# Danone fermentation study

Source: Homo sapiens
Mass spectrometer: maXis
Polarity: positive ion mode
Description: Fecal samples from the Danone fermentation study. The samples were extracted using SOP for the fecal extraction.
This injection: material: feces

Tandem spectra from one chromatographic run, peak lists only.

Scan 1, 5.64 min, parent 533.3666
Abundant (over 50%): 533.3683
Low abundance (up to 15%): 121.1038, 149.0579, 177.0918, 178.1674, 222.0967, 309.1797, 331.1668, 340.2934, 345.1707, 357.1383, 387.3228, 391.2601, 397.2883, 415.2887, 437.2316, 451.2614, 453.3138, 510.0306, 531.2335, 531.3082, 531.3499

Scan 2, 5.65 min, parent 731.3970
Abundant (over 50%): 731.3957
Low abundance (up to 15%): 89.0549, 115.0721, 149.0943, 159.0840, 162.0555, 201.1132, 219.1403, 227.1231, 242.1560, 287.1820, 320.2770, 330.1750, 337.1068, 351.1264, 351.2080, 391.2321, 417.2531, 421.2717, 541.3205, 701.3857, 713.4289

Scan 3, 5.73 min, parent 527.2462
Abundant (over 50%): 527.2446
Less abundant (15 to 50%): 89.0602, 413.7525, 511.3878
Low abundance (up to 15%): 125.0945, 133.0848, 146.0932, 161.1252, 199.9923, 233.1343, 237.0634, 245.1374, 267.1234, 287.0088, 297.6829, 408.1510, 485.1324, 507.3729, 511.3148, 512.4037, 524.3439, 525.3130

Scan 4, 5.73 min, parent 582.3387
Abundant (over 50%): 162.0532, 208.0603
Less abundant (15 to 50%): 190.0514
Low abundance (up to 15%): 137.0557, 137.1031, 163.0575, 191.0483, 209.0562, 254.1482, 337.1007, 345.1754, 347.1659, 357.2836, 363.2177, 387.2864, 422.1796, 564.3387, 565.3320, 579.3476, 580.3486, 580.3896, 580.6746

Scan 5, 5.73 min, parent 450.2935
Abundant (over 50%): 278.2827, 450.2967
Less abundant (15 to 50%): 155.0085, 189.1231, 239.2353, 326.2682, 447.3335
Low abundance (up to 15%): 95.0857, 98.9846, 99.0853, 123.1174, 142.0247, 149.1010, 150.0967, 229.0432, 297.2974, 308.1317, 379.2587, 393.2463, 421.1370, 432.2578, 433.2914

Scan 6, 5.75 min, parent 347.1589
Abundant (over 50%): 347.1594
Less abundant (15 to 50%): 291.0962
Low abundance (up to 15%): 95.0114, 95.0811, 105.0332, 126.0244, 151.1084, 155.0668, 160.9598, 164.0627, 168.1316, 178.9653, 213.1650, 235.0117, 235.0386, 240.9702, 270.1749, 277.0871, 291.0450, 292.0998, 305.2423, 345.1797

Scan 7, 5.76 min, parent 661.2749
Abundant (over 50%): 347.1569
Less abundant (15 to 50%): 337.1047, 345.1792, 348.1615
Low abundance (up to 15%): 133.0816, 291.0919, 292.1035, 338.1028, 338.2367, 339.1054, 343.2245, 348.0916, 365.1439, 658.4233, 659.3401, 659.4261

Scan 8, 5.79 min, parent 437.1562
Abundant (over 50%): 437.1530
Less abundant (15 to 50%): 435.2642, 435.3095
Low abundance (up to 15%): 93.0713, 111.0398, 123.0844, 133.0863, 151.1117, 153.1241, 165.0935, 187.1482, 189.1628, 199.9137, 248.1579, 266.2029, 278.0717, 282.1719, 332.2085, 399.0942, 401.2953, 407.1720, 419.7230

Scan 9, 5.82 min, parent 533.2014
Abundant (over 50%): 362.1275
Less abundant (15 to 50%): 105.0322, 163.0743, 503.1373
Low abundance (up to 15%): 197.0125, 363.1295, 504.1411

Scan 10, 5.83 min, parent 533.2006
Abundant (over 50%): 362.1277
Less abundant (15 to 50%): 105.0313, 163.0754, 503.1343
Low abundance (up to 15%): 363.1333, 504.1425, 531.3663

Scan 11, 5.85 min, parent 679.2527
Abundant (over 50%): 337.1036, 365.1357
Less abundant (15 to 50%): 338.1088, 366.1383
Low abundance (up to 15%): 676.4025, 676.9009

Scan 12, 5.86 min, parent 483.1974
Abundant (over 50%): 483.1980
Low abundance (up to 15%): 83.0905, 107.0864, 163.0741, 165.7922, 233.0764, 309.3054, 311.2545, 313.2683, 314.2798, 339.2804, 340.2978, 362.1269, 445.3202, 463.3051, 480.1767, 480.2031, 480.2492, 480.3130, 481.2194, 481.3009, 481.5616

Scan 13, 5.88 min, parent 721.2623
Abundant (over 50%): 365.1355, 379.1143
Less abundant (15 to 50%): 163.0747, 366.1379
Low abundance (up to 15%): 367.1413, 380.1163

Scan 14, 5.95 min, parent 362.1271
Abundant (over 50%): 163.0743
Less abundant (15 to 50%): 105.0320, 164.0780
Low abundance (up to 15%): 362.1272

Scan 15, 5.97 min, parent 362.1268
Abundant (over 50%): 163.0744
Less abundant (15 to 50%): 105.0323
Low abundance (up to 15%): 164.0775, 362.1267

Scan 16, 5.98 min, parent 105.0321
Abundant (over 50%): 105.0325
Low abundance (up to 15%): 77.0373, 95.0474

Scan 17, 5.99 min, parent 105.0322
Abundant (over 50%): 105.0328
Low abundance (up to 15%): 77.0371, 78.0400, 95.0474, 96.0498

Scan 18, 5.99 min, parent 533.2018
Abundant (over 50%): 362.1277
Less abundant (15 to 50%): 163.0750, 503.1383
Low abundance (up to 15%): 105.0322, 149.0581, 197.0122, 215.0222, 301.1079, 363.1291, 399.1106, 504.1395, 521.1497

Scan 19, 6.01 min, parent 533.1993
Abundant (over 50%): 362.1275
Less abundant (15 to 50%): 163.0743, 503.1378
Low abundance (up to 15%): 105.0322, 301.1091, 363.1308, 399.1102, 504.1412

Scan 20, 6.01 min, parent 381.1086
Abundant (over 50%): 381.1127
Low abundance (up to 15%): 83.0850, 120.0869, 128.1479, 141.1107, 157.1656, 159.0826, 161.1328, 163.0574, 172.1221, 191.1707, 193.1589, 209.1408, 249.1828, 264.2669, 317.2477, 326.2058, 342.0508, 350.1763, 363.3181, 370.0603, 379.3356

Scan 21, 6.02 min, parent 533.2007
Abundant (over 50%): 362.1276
Less abundant (15 to 50%): 163.0747
Low abundance (up to 15%): 105.0322, 301.1098, 363.1304, 399.1101, 503.1371, 504.1393, 521.1492

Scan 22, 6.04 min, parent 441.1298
Abundant (over 50%): 163.0736
Less abundant (15 to 50%): 101.0697
Low abundance (up to 15%): 105.0335, 164.0770, 343.1590, 425.3450, 438.2945

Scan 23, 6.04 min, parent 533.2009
Abundant (over 50%): 362.1278
Less abundant (15 to 50%): 163.0741
Low abundance (up to 15%): 105.0322, 363.1309, 399.1094, 503.1375, 521.1467

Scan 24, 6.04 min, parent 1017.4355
Abundant (over 50%): 675.2864
Less abundant (15 to 50%): 676.2891, 1013.6102, 1014.1166, 1014.6089
Low abundance (up to 15%): 163.0742, 365.1345, 375.0397, 497.0759, 677.2956, 693.2948, 1015.1165, 1015.6022, 1017.4286

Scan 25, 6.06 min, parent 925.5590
Abundant (over 50%): 922.0107, 925.5553
Less abundant (15 to 50%): 923.0163, 923.5766
Low abundance (up to 15%): 89.0583, 133.0836, 565.9588, 677.9750, 789.9850, 923.0770, 924.0055

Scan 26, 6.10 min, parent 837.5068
Abundant (over 50%): 837.5016
Less abundant (15 to 50%): 835.0214, 835.5249
Low abundance (up to 15%): 87.0418, 89.0584, 133.0843, 144.0746, 155.1002, 165.0908, 166.0903, 175.0963, 177.1108, 221.1373, 247.2063, 265.1647, 291.2325, 451.2289, 495.2562, 794.9486, 826.5135, 833.5508, 834.4870

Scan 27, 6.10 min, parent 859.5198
Abundant (over 50%): 859.5133
Less abundant (15 to 50%): 857.0349, 857.5388
Low abundance (up to 15%): 87.0415, 89.0575, 133.0847, 144.0771, 166.0917, 177.1108, 221.1380, 243.1471, 247.2031, 265.1649, 291.2363, 407.2040, 451.2317, 551.3013, 816.4657, 848.5218, 855.5562, 856.0571, 856.5104

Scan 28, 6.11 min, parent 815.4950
Abundant (over 50%): 815.4891
Less abundant (15 to 50%): 813.0121, 813.5112
Low abundance (up to 15%): 87.0419, 89.0581, 121.0626, 133.0848, 144.0782, 147.0806, 166.0904, 177.1119, 199.1239, 221.1362, 247.2052, 291.2288, 451.2312, 772.9249, 804.4950, 805.0016, 812.4809

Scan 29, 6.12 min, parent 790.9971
Abundant (over 50%): 790.9982
Less abundant (15 to 50%): 89.0583, 133.0845, 177.1119, 788.5187, 789.0209
Low abundance (up to 15%): 87.0414, 121.0633, 124.0789, 131.0690, 165.0888, 166.0897, 175.0966, 199.1236, 221.1373, 247.2049, 265.1631, 291.2299, 407.2007, 451.2313, 750.4177, 782.4824

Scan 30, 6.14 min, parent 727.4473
Abundant (over 50%): 724.9564, 725.4595
Less abundant (15 to 50%): 89.0578, 133.0846, 177.1108, 221.1370
Low abundance (up to 15%): 85.1000, 87.0428, 121.0633, 165.0899, 175.0959, 199.1248, 243.1501, 247.2054, 265.1641, 287.1775, 291.2304, 716.4425, 716.9469, 724.4281

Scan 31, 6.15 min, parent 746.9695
Abundant (over 50%): 746.9698
Less abundant (15 to 50%): 89.0580, 133.0847, 177.1111, 221.1360, 247.2034, 744.4938, 744.9957
Low abundance (up to 15%): 85.0992, 87.0416, 121.0629, 127.1457, 147.0801, 155.0973, 199.1249, 243.1504, 265.1621, 291.2306, 335.2587, 407.2002, 738.4547, 738.9587

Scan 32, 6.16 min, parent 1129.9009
Abundant (over 50%): 359.2937
Less abundant (15 to 50%): 360.2972, 753.6016, 754.6066
Low abundance (up to 15%): 195.1372, 263.2000, 323.2722, 341.2829, 735.5931, 736.5961, 755.6082

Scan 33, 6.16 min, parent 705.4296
Abundant (over 50%): 705.4223
Less abundant (15 to 50%): 702.9442, 703.4462
Low abundance (up to 15%): 85.0992, 87.0418, 89.0580, 121.0632, 131.0688, 133.0844, 144.0753, 165.0904, 177.1109, 199.1232, 221.1386, 243.1515, 247.2055, 265.1646, 291.2313, 365.1346, 694.4332, 694.9297, 702.4157

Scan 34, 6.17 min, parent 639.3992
Abundant (over 50%): 133.0847, 636.9042, 637.4061
Less abundant (15 to 50%): 89.0582, 121.0634, 177.1106, 199.1254, 221.1374, 243.1517, 247.2060, 291.2308, 628.3947, 636.3729
Low abundance (up to 15%): 85.0996, 87.0423, 127.1454, 155.0983, 165.0906, 175.0965, 209.1181, 265.1654, 628.8975

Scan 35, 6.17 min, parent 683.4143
Abundant (over 50%): 683.4105
Less abundant (15 to 50%): 680.9315, 681.4347
Low abundance (up to 15%): 85.0992, 87.0427, 89.0582, 121.0629, 133.0845, 144.0773, 165.0904, 177.1115, 199.1253, 210.1162, 221.1374, 243.1516, 247.2052, 291.2318, 407.2047, 672.4192, 672.9230, 673.4233, 680.4008

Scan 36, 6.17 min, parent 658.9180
Abundant (over 50%): 658.9180
Less abundant (15 to 50%): 89.0580, 133.0848, 177.1115, 221.1389, 247.2044, 650.4069, 656.4409
Low abundance (up to 15%): 85.0993, 87.0422, 121.0631, 131.0685, 165.0899, 243.1518, 265.1637, 291.2316, 407.2036, 451.2297, 647.9240, 650.9026, 651.4081, 656.9448

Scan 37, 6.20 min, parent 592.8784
Abundant (over 50%): 133.0847, 592.8793
Less abundant (15 to 50%): 89.0580, 177.1116, 221.1381, 247.2057, 291.2314, 584.3649, 584.8687
Low abundance (up to 15%): 85.0995, 121.0636, 144.0771, 165.0897, 199.1248, 210.1165, 243.1513, 254.1423, 451.2299, 521.2974, 581.8920, 585.3683, 590.4000

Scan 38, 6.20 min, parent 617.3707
Abundant (over 50%): 617.3713
Less abundant (15 to 50%): 614.8926
Low abundance (up to 15%): 85.1003, 87.0421, 89.0581, 121.0630, 127.1480, 133.0844, 177.1117, 199.1248, 221.1376, 243.1498, 247.2034, 265.1664, 291.2322, 451.2305, 543.3061, 606.3814, 606.8793, 607.3815, 614.3632, 615.3950

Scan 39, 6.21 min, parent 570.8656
Abundant (over 50%): 133.0854, 568.2230, 570.8646
Less abundant (15 to 50%): 89.0582, 121.0624, 177.1117, 221.1377, 247.2051, 291.2292, 499.2822, 562.3560, 562.8526, 567.2212, 569.2245
Low abundance (up to 15%): 85.0997, 165.0911, 199.1256, 499.7820, 559.8761, 563.3593, 568.3937, 568.8934

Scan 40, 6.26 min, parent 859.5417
Abundant (over 50%): 859.5389
Low abundance (up to 15%): 89.0577, 133.0833, 177.1079, 178.1152, 200.1014, 243.1240, 247.2066, 287.1458, 291.2299, 331.1673, 397.2615, 463.2462, 481.3126, 773.4325, 774.4498, 855.4032, 855.5825, 856.5105, 856.5773, 857.5135, 857.6056

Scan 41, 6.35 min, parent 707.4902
Abundant (over 50%): 707.4907
Low abundance (up to 15%): 85.0973, 89.0575, 133.0853, 135.1135, 164.1148, 177.1126, 219.1210, 221.1530, 245.1270, 291.2369, 335.2563, 337.1055, 365.1350, 366.1375, 367.1374, 631.8550, 701.4549, 705.4227, 705.4801, 705.5696, 705.9208

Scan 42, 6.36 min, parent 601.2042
Abundant (over 50%): 601.2038
Low abundance (up to 15%): 89.0579, 133.0859, 149.0611, 164.0781, 177.1116, 199.1659, 221.1339, 233.0784, 265.2511, 283.2628, 284.2639, 365.1328, 381.0928, 382.0992, 383.1036, 479.1644, 591.3722, 599.3562

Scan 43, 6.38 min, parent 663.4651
Abundant (over 50%): 663.4656
Less abundant (15 to 50%): 661.4475
Low abundance (up to 15%): 89.0597, 102.0674, 133.0841, 144.0757, 166.0905, 177.1123, 184.0763, 261.1086, 319.2287, 323.2575, 324.2518, 343.2804, 365.1388, 366.1378, 367.1465, 407.2025, 419.2307, 660.5057, 661.9050

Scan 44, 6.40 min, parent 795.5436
Abundant (over 50%): 795.5446
Low abundance (up to 15%): 89.0579, 113.1307, 133.0841, 177.1114, 337.1046, 791.5871, 792.5930, 793.5240

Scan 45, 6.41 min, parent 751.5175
Abundant (over 50%): 751.5182
Low abundance (up to 15%): 337.1071, 747.5700, 748.5682, 749.4997

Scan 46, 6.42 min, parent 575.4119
Abundant (over 50%): 575.4130
Low abundance (up to 15%): 89.0592, 105.0326, 133.0869, 149.0597, 163.0746, 193.0889, 247.2129, 261.1062, 337.1080, 338.1048, 365.1379, 555.4415, 572.4667, 573.3945

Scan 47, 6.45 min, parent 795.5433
Abundant (over 50%): 795.5446
Low abundance (up to 15%): 89.0585, 133.0834, 791.5934, 792.5953, 793.5284, 793.5899

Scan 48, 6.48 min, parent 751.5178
Abundant (over 50%): 751.5189
Low abundance (up to 15%): 89.0566, 133.0844, 747.5699, 748.5701, 749.4434, 749.4994

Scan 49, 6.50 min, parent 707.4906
Abundant (over 50%): 707.4915
Low abundance (up to 15%): 337.1030, 338.1057, 365.1353, 366.1398, 703.5359, 704.5436

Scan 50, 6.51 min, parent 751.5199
Abundant (over 50%): 751.5185
Low abundance (up to 15%): 89.0593, 747.5666, 748.5692

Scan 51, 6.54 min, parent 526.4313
Abundant (over 50%): 509.4048, 526.4312
Less abundant (15 to 50%): 89.0580, 133.0856, 177.1121, 510.4095
Low abundance (up to 15%): 85.0993, 113.1310, 127.1457, 221.1381, 271.2632, 315.2878, 327.1995, 511.4079

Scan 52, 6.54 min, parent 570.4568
Abundant (over 50%): 570.4578
Less abundant (15 to 50%): 89.0580, 133.0846, 553.4304
Low abundance (up to 15%): 85.1003, 99.1155, 113.1325, 134.0904, 177.1118, 183.2081, 196.1362, 221.1371, 265.1607, 315.2899, 371.2288, 554.4354

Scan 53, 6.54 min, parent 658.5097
Abundant (over 50%): 658.5103
Less abundant (15 to 50%): 133.0846, 641.4849
Low abundance (up to 15%): 85.0990, 87.0430, 89.0579, 99.1146, 113.1300, 117.0899, 127.1442, 131.0682, 175.0946, 177.1107, 178.1146, 183.2086, 221.1377, 265.1661, 321.2391, 365.1326, 459.2782, 597.4567, 642.4857

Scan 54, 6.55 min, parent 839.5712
Abundant (over 50%): 839.5718
Low abundance (up to 15%): 89.0583, 133.0857, 835.6194, 836.6191, 837.6226

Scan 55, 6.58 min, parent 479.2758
Abundant (over 50%): 219.0042, 479.2769
Less abundant (15 to 50%): 136.9984, 191.0094, 349.1405, 405.2028, 423.2140, 465.3768
Low abundance (up to 15%): 89.0586, 133.0847, 147.0191, 163.0150, 172.9986, 193.0609, 200.9934, 220.0088, 237.0140, 275.0665, 283.1716, 293.0762, 350.1449, 406.2066

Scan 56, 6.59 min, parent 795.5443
Abundant (over 50%): 795.5443
Low abundance (up to 15%): 501.2565, 791.5899, 792.5984, 793.5963

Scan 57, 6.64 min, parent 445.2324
Abundant (over 50%): 445.2321
Less abundant (15 to 50%): 443.3338
Low abundance (up to 15%): 179.0675, 259.0334, 315.0964, 333.1073, 389.1692

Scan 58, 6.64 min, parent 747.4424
Abundant (over 50%): 445.2321
Less abundant (15 to 50%): 446.2361
Low abundance (up to 15%): 315.0955, 389.1694

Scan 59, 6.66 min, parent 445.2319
Abundant (over 50%): 443.3340, 445.2319
Low abundance (up to 15%): 179.0676, 259.0337, 315.0962, 333.1065, 389.1708

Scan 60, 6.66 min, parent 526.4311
Abundant (over 50%): 89.0580, 509.4048, 526.4318
Less abundant (15 to 50%): 133.0848, 177.1105, 327.2005, 510.4100
Low abundance (up to 15%): 85.0994, 99.1151, 271.2629, 315.2902, 511.4136

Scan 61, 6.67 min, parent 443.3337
Abundant (over 50%): 443.3340
Low abundance (up to 15%): 179.0673, 259.0334, 315.0943, 333.1068, 389.1690

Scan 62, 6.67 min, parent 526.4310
Abundant (over 50%): 509.4041, 526.4307
Less abundant (15 to 50%): 89.0585, 133.0845, 177.1108, 327.2018, 510.4074
Low abundance (up to 15%): 85.0995, 221.1387, 271.2627, 315.2892, 511.4118

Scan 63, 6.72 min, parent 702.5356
Abundant (over 50%): 702.5369
Less abundant (15 to 50%): 89.0581, 133.0846
Low abundance (up to 15%): 85.0993, 87.0411, 99.1156, 113.1302, 117.0919, 134.0884, 177.1116, 183.2092, 184.2112, 221.1356, 265.1581, 315.2867, 503.3010, 641.4899, 685.4374, 685.5078, 686.5092
